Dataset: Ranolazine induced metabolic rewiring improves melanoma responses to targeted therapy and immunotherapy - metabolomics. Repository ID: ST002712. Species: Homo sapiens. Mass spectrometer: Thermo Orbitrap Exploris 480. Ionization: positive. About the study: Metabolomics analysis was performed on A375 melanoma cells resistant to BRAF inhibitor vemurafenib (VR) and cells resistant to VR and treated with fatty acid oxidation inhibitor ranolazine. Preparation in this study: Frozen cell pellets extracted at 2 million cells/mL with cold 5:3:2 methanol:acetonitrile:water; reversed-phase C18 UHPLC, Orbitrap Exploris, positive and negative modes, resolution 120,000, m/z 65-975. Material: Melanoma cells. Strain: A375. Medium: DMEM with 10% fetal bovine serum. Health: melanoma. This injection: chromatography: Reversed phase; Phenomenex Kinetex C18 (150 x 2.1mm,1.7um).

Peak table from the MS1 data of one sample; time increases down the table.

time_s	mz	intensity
35	198.001	8.6e4
35	159.006	7.6e4
35	185.983	6.1e4
35	118.050	6.1e4
35	199.029	4.8e4
35	190.979	1.6e5
35	84.038	1.1e5
35	91.006	8.3e4
35	153.949	8.3e4
35	171.102	7.2e4
35	103.055	6.2e4
35	194.975	5.7e4
35	449.294	5.5e4
35	146.030	5.1e4
36	91.542	2.3e5
36	82.014	1.9e5
36	149.953	1.8e5
36	100.025	1.3e5
36	151.950	1.1e5
36	242.623	8.5e4
36	103.552	8.1e4
36	97.055	7.8e4
36	103.050	6.5e4
36	168.025	6.2e4
36	255.939	6.0e4
36	153.055	4.4e4
36	74.531	8.6e5
36	74.032	8.4e5
36	83.039	7.2e5
36	110.009	6.8e5
36	128.019	6.6e5
36	102.553	6.0e5
36	123.040	5.4e5
36	95.044	5.1e5
36	94.546	4.7e5
36	74.033	3.4e5
36	94.547	2.6e5
36	89.545	1.9e5
36	97.552	1.4e5
36	169.046	1.3e5
36	97.053	1.2e5
36	72.028	1.1e5
36	250.960	1.1e5
36	71.529	9.9e4
36	85.045	9.6e4
36	242.000	8.3e4
36	141.051	7.2e4
36	265.016	7.2e4
36	103.053	6.6e4
36	156.051	6.3e4
36	152.036	2.7e5
36	192.976	9.5e4
36	82.039	8.3e4
36	168.051	6.1e4
36	163.108	6.0e4
36	147.113	8.9e5
36	130.086	1.7e5
37	408.919	9.0e5
37	304.894	3.2e5
37	372.882	1.7e5
37	236.907	1.4e5
37	156.042	1.3e5
37	206.955	1.2e5
37	218.186	1.2e5
37	340.932	9.2e5
37	476.907	7.4e5
37	146.165	6.4e5
37	544.894	6.2e5
37	612.882	5.3e5
37	140.068	3.9e5
37	725.860	3.7e5
37	816.844	3.1e5
37	623.879	1.9e5
37	895.828	1.8e5
37	440.869	1.7e5
37	692.368	1.5e5
37	298.187	1.5e5
37	265.112	1.3e5
37	726.362	1.2e5
37	658.374	1.1e5
37	680.869	5.7e5
37	156.077	4.6e5
37	748.857	4.3e5
37	691.867	4.1e5
37	759.854	4.0e5
37	827.841	2.6e5
37	861.835	2.5e5
37	884.831	2.2e5
37	801.835	2.2e5
37	767.841	2.0e5
37	185.115	1.7e5
37	963.817	1.6e5
37	869.822	1.4e5
37	173.078	1.2e5
37	952.819	1.1e5
37	775.829	9.9e4
37	250.214	7.5e4
37	182.079	6.9e4
37	628.858	6.6e4
37	229.141	6.6e4
